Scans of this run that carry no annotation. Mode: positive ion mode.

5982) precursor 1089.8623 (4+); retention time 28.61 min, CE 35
1413.2954 (999)  1574.9257 (697)  1412.6121 (525)  721.9562 (341)  767.0046 (318)  1050.0255 (305)  1457.8888 (270)  785.9373 (268)  1038.0402 (251)  1236.9010 (239)  942.9028 (239)  1574.2708 (232)  1209.6536 (232)  956.0719 (223)  1394.0518 (200)  777.3052 (195)  710.4159 (191)  899.2642 (164)  605.4259 (158)  1210.6021 (126)  1393.3571 (126)  1272.5408 (124)  1532.6382 (112)  723.0128 (102)  1469.5724 (99)  842.3635 (94)  1394.8788 (93)  1050.7260 (82)  886.4814 (81)  1566.2538 (77)  1458.8308 (75)  1404.3112 (74)  1366.3519 (74)  1314.3787 (71)  778.0857 (68)  1037.3674 (67)

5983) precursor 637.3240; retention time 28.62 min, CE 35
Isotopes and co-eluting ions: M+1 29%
619.3149 (999)  475.3177 (646)  577.3782 (506)  493.2650 (310)  576.4844 (279)  283.2336 (271)  601.3118 (261)  211.2012 (179)  583.3651 (178)  457.2249 (165)  556.2413 (132)  393.0873 (121)  355.2903 (117)  209.1300 (107)  411.1780 (91)  565.3745 (83)  517.3001 (79)  409.3287 (70)  555.3349 (69)  553.5217 (67)  401.2731 (67)  391.0713 (65)  301.0804 (64)  523.3703 (61)  293.2370 (59)  337.1299 (59)  277.2070 (54)  509.4695 (50)  458.4961 (48)  563.2866 (47)  614.4129 (46)  589.4791 (45)  425.3035 (44)  439.4256 (41)  375.2216 (40)  353.0195 (40)

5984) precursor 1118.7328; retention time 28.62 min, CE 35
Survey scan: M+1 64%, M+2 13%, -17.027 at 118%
1100.3734 (999)  954.4197 (769)  1044.3230 (619)  773.2360 (489)  956.4149 (378)  964.9121 (326)

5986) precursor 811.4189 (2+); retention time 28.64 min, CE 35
736.7495 (999)  680.2641 (563)  737.4846 (375)  788.4630 (229)  1165.5122 (209)  666.4509 (166)  680.9890 (162)  722.7905 (124)  794.0630 (88)  728.1221 (76)  1066.4268 (74)  793.1917 (71)  1222.4619 (69)  1166.4830 (68)  1164.6118 (66)  802.2386 (53)  995.4221 (48)  1065.4238 (42)  723.5754 (38)  1223.5157 (37)  308.2858 (30)  1067.3898 (26)  1221.4635 (24)  994.4363 (22)  657.5766 (21)

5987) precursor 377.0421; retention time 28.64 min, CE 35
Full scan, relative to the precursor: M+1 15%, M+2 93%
308.9655 (999)  307.9766 (312)

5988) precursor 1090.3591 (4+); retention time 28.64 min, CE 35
1413.0419 (999)  1574.8517 (734)  786.1588 (410)  1393.9351 (339)  1050.0204 (334)  1457.5875 (250)  1209.6008 (246)  1458.2826 (225)  1037.4680 (206)  1236.8396 (205)  766.8419 (190)  721.8237 (189)  942.5217 (179)  722.4604 (155)  710.9189 (150)  1038.0719 (146)  956.0953 (124)  767.6713 (124)  1210.6165 (120)  1574.1105 (120)  1144.2242 (114)  1029.1189 (106)  1532.7513 (100)  605.3107 (99)  777.4149 (93)  710.2735 (90)  1142.3942 (84)  1030.1824 (74)  653.8767 (71)  1469.5258 (70)  539.5747 (68)  758.5071 (62)  965.6833 (59)  1272.9236 (58)  843.1558 (57)  597.2736 (56)

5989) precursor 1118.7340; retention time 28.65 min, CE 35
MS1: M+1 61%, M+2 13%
1100.3469 (999)  758.7841 (401)  920.1349 (117)  808.5953 (83)  595.1931 (79)  1046.7336 (38)

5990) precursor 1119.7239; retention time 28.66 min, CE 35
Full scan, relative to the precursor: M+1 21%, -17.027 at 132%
875.0435 (999)  818.5170 (875)  957.2272 (698)  795.1517 (530)  666.3344 (482)  347.3595 (350)

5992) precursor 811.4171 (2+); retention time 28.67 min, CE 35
737.0425 (999)  680.3785 (529)  736.4218 (213)  1165.5222 (212)  788.3748 (167)  722.9617 (159)  666.3792 (140)  793.7305 (109)  1164.4441 (75)  1066.4979 (73)  1222.5458 (69)  737.8930 (66)  788.9756 (53)  1166.5161 (49)  728.2109 (43)  994.5976 (33)  1221.5093 (32)  995.3875 (32)  1065.5500 (29)  1223.4894 (28)  801.8840 (26)  1067.5466 (25)  456.2958 (23)  802.5432 (23)  538.3002 (21)  681.4984 (21)

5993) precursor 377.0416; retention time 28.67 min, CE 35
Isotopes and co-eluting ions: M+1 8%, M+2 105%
308.9999 (999)  308.0201 (297)

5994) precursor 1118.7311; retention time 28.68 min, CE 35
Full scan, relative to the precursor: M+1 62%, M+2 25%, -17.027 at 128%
509.4869 (999)  973.6355 (875)  1074.6680 (809)  965.1959 (731)  903.2672 (631)  1090.1516 (539)  410.1093 (455)  956.0670 (418)  602.5636 (386)  1100.5930 (263)

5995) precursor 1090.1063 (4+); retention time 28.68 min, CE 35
1412.9600 (999)  1574.5693 (538)  786.0322 (337)  767.0605 (329)  1394.2477 (257)  1236.7882 (238)  1458.0400 (234)  1050.0275 (187)  1209.4089 (173)  956.0723 (134)  710.5722 (132)  721.8441 (122)  777.5256 (105)  1393.5862 (99)  1272.0122 (99)  1532.9821 (90)  942.7113 (89)  1037.6355 (87)  1404.1583 (79)  653.8558 (78)  1337.2463 (71)  1030.3706 (69)  1144.3280 (62)  548.6456 (61)  745.5621 (56)  605.9636 (52)  842.8573 (51)  983.6533 (50)  654.5286 (50)  778.3235 (49)  979.8091 (48)  753.5625 (47)  936.4366 (47)  605.3625 (47)  1053.3872 (47)  852.4547 (45)

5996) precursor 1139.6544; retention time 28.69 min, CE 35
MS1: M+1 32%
1081.5364 (999)  1121.5825 (384)  1082.6375 (46)  1010.5388 (38)  1053.5935 (26)  1111.5363 (23)

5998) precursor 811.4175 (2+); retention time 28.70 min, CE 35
736.9692 (999)  680.2124 (395)  788.3109 (172)  680.9619 (159)  1165.4561 (145)  666.2307 (120)  722.9847 (104)  793.6234 (86)  1164.5334 (69)  1222.5667 (58)  789.0643 (55)  1066.4806 (51)  728.1309 (46)  666.9949 (43)  1166.5243 (41)  802.1620 (38)  1221.5244 (31)  1065.4484 (30)  794.5374 (23)  995.4954 (22)

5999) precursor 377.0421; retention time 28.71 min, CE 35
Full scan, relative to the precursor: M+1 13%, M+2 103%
308.9639 (999)  307.9925 (322)

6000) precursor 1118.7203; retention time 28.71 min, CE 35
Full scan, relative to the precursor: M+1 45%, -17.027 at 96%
1101.3088 (999)  986.4418 (596)  863.3961 (459)  1084.5168 (354)  843.1718 (229)  617.2045 (213)  937.9211 (206)  956.3948 (136)

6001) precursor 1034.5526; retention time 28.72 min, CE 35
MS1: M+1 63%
1016.4675 (999)  902.5270 (71)  416.4020 (65)  578.5276 (57)  1017.5889 (31)  560.3289 (26)

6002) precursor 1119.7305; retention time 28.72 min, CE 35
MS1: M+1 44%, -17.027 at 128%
907.5212 (999)  921.8258 (707)  957.2058 (599)  837.5000 (575)  689.7433 (512)  811.3229 (390)  1000.1758 (113)  990.5137 (96)

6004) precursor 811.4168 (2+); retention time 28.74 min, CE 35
737.0343 (999)  680.3314 (573)  736.4310 (203)  1165.4590 (186)  788.5614 (183)  722.9733 (165)  666.2167 (130)  793.6385 (90)  1164.4856 (77)  737.8887 (67)  1222.5522 (67)  1066.4688 (67)  1166.5149 (52)  681.3212 (44)  728.6276 (42)  666.9323 (41)  995.4857 (39)  1065.3250 (36)  787.9232 (35)  802.0102 (34)  1223.5500 (33)  308.1927 (32)  727.7376 (31)  538.3582 (30)  1221.6404 (27)  794.4886 (23)  456.2854 (23)  994.4213 (22)

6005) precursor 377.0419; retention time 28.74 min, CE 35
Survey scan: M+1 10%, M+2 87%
308.9733 (999)  307.9490 (286)

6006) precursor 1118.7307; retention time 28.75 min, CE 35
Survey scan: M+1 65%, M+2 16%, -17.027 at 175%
486.1977 (999)  1075.7830 (681)  901.1931 (668)  717.5265 (619)  711.7069 (571)  870.9521 (537)  1063.5995 (513)  501.3442 (454)  938.7571 (420)  910.5811 (292)  1082.4895 (259)  1012.4821 (232)  1068.3291 (167)

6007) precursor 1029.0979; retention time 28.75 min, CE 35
866.4138 (999)  600.2729 (656)  993.3577 (494)  632.4387 (426)  601.3096 (407)  963.8317 (399)  525.2871 (237)  393.7984 (224)  962.2881 (221)  610.5040 (211)  452.3230 (204)  580.3694 (197)  976.3501 (193)  781.3729 (193)  936.0432 (169)  913.7714 (164)  627.4001 (163)  608.1820 (160)  836.1248 (153)  723.2636 (144)  955.1610 (138)  901.0398 (136)  992.0908 (133)  844.4709 (128)  867.4426 (127)  897.4207 (125)  816.2291 (122)  977.4106 (121)  809.5616 (113)  896.2921 (101)  383.8098 (100)  753.2891 (97)  394.4157 (89)  773.8696 (89)  695.4385 (87)  935.1447 (85)

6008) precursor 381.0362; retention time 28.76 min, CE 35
312.9616 (999)  311.9604 (341)

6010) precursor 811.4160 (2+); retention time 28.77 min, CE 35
736.7454 (999)  680.2634 (515)  737.5679 (338)  788.5856 (266)  1165.5168 (196)  680.9568 (184)  722.8097 (120)  666.3430 (105)  793.9976 (89)  1222.5894 (77)  1066.4580 (70)  1164.5088 (69)  728.0798 (57)  723.4949 (56)  1166.5923 (54)  802.1667 (51)  666.9727 (50)  995.4687 (42)  1221.5416 (39)  1065.4232 (38)  793.1780 (35)  1223.5471 (35)  308.3335 (34)  1067.4114 (23)  671.7421 (22)  994.4317 (21)

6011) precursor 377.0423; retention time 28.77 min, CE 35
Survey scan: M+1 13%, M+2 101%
308.9576 (999)  307.9449 (316)

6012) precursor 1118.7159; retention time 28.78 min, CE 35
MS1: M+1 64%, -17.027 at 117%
890.2145 (999)  859.3445 (858)  512.9565 (737)  907.5630 (502)  784.3053 (321)  960.1947 (305)  1100.4904 (271)  729.3799 (135)

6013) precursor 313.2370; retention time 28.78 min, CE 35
285.0757 (999)  247.0704 (604)  295.2389 (393)  271.0185 (322)  249.0802 (319)  248.0896 (264)  127.0313 (196)  108.8860 (175)  286.0876 (151)  211.1127 (125)  183.1741 (103)  205.0396 (95)  243.1022 (91)  203.8105 (89)  206.0740 (80)  99.1137 (70)  269.9951 (69)  210.0899 (63)  272.0138 (60)  239.2183 (54)  140.8943 (45)  209.2527 (42)  277.0153 (41)  228.9990 (36)  177.1417 (34)  284.2964 (30)  187.0725 (28)  272.9298 (28)  250.2694 (27)  207.0704 (27)  123.0436 (27)  253.8630 (24)  182.0388 (24)  253.2434 (24)  230.0654 (23)  114.1328 (22)

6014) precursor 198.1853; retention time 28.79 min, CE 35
97.0384 (999)  107.1482 (504)  81.0974 (476)  99.9313 (361)  93.0530 (334)  114.0461 (285)  180.1250 (275)  125.0627 (204)  79.0651 (190)  163.1082 (144)  71.0828 (132)  181.0839 (61)  142.1371 (54)  139.0181 (53)  124.1204 (46)  138.0758 (42)  58.0898 (26)  137.1700 (24)  153.0157 (24)  102.0460 (21)

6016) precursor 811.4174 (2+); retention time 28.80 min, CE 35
736.7834 (999)  680.7062 (488)  788.5054 (280)  737.4509 (279)  679.9789 (265)  1165.5216 (180)  666.2570 (148)  722.9570 (136)  1222.4955 (83)  1066.4851 (76)  1164.5681 (75)  794.0895 (62)  1166.4910 (58)  793.2546 (54)  1065.3671 (53)  1221.4487 (44)  666.9284 (40)  728.5184 (39)  995.4355 (37)  789.5011 (29)  727.8033 (29)  671.5040 (27)  723.9837 (26)  994.3994 (26)  1067.6904 (23)  1223.6216 (22)  308.1946 (21)

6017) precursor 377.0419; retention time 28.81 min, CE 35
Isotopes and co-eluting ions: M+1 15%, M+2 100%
308.9787 (999)  307.9730 (293)

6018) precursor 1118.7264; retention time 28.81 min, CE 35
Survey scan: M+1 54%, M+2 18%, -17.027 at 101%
1073.7417 (999)  788.2639 (641)  1100.0775 (472)  1088.9675 (313)  650.8485 (238)  609.4614 (233)  674.5088 (226)  956.9695 (192)  776.7454 (135)  485.2357 (102)

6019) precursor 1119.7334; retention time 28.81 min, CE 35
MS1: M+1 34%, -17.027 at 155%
525.9732 (999)  1087.2084 (813)  1101.5569 (672)  978.5275 (613)  957.9519 (533)  758.1118 (526)  910.7172 (467)  1015.3438 (411)  388.6979 (382)  593.4440 (325)  666.2916 (310)  623.5655 (287)  921.0317 (287)  795.6238 (253)

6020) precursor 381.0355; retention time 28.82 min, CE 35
313.0594 (999)  311.9496 (313)

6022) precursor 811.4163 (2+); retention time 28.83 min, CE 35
736.7554 (999)  680.2137 (520)  737.5083 (349)  788.4780 (281)  1165.5830 (173)  681.0209 (141)  722.7839 (136)  666.4219 (112)  793.6790 (104)  1164.6575 (92)  1066.4739 (85)  1222.6155 (67)  1166.5493 (48)  665.7677 (47)  1065.3802 (47)  723.4875 (46)  667.0452 (46)  995.4561 (44)  1221.6377 (44)  802.1641 (41)  728.5098 (39)  794.4518 (30)  671.6588 (26)  727.7557 (26)  308.3187 (26)  538.2277 (24)  994.3072 (24)  1137.5002 (22)  1223.5483 (21)  1067.3556 (21)

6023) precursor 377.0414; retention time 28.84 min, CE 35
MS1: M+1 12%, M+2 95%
308.9623 (999)  307.9788 (303)

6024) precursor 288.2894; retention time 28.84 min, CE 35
120.1557 (999)  102.0804 (432)  84.0860 (86)  270.1463 (67)  278.9296 (26)  260.0771 (20)

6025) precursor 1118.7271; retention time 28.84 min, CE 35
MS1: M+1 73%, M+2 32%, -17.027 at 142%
931.5345 (999)  418.2073 (638)  1100.2981 (560)  811.0443 (344)  955.8666 (172)

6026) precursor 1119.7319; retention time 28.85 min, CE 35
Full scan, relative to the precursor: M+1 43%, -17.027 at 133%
1101.9083 (999)  1011.3596 (962)  956.3789 (557)  666.3889 (490)  780.0221 (484)  609.3409 (322)  603.2551 (220)  972.4642 (174)  382.2663 (110)

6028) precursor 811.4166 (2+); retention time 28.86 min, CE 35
736.7873 (999)  680.2723 (475)  737.4346 (307)  788.4835 (228)  1165.4683 (160)  793.9097 (145)  681.0394 (134)  722.8326 (122)  666.5063 (115)  1164.4478 (97)  1066.4448 (83)  1222.4979 (74)  727.7961 (62)  1166.4823 (55)  665.8895 (44)  995.4248 (39)  1065.3036 (37)  994.4217 (37)  728.5554 (35)  723.4853 (35)  1067.4905 (34)  1223.4124 (28)  789.4228 (27)  308.0990 (26)  456.3616 (25)  1221.5980 (25)  672.1769 (23)  794.8715 (21)  538.2568 (21)  802.0639 (21)

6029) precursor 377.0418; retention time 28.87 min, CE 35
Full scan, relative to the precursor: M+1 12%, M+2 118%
308.9934 (999)  308.0428 (321)

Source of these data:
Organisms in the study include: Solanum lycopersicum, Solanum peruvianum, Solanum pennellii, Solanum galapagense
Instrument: LTQ-FT (Thermo Fisher Scientific)
Sample: tissue: fruit; organism: Solanum pennellii; cultivar: LA0716
Title: Comparison of fruit metabolites among tomato varieties 2
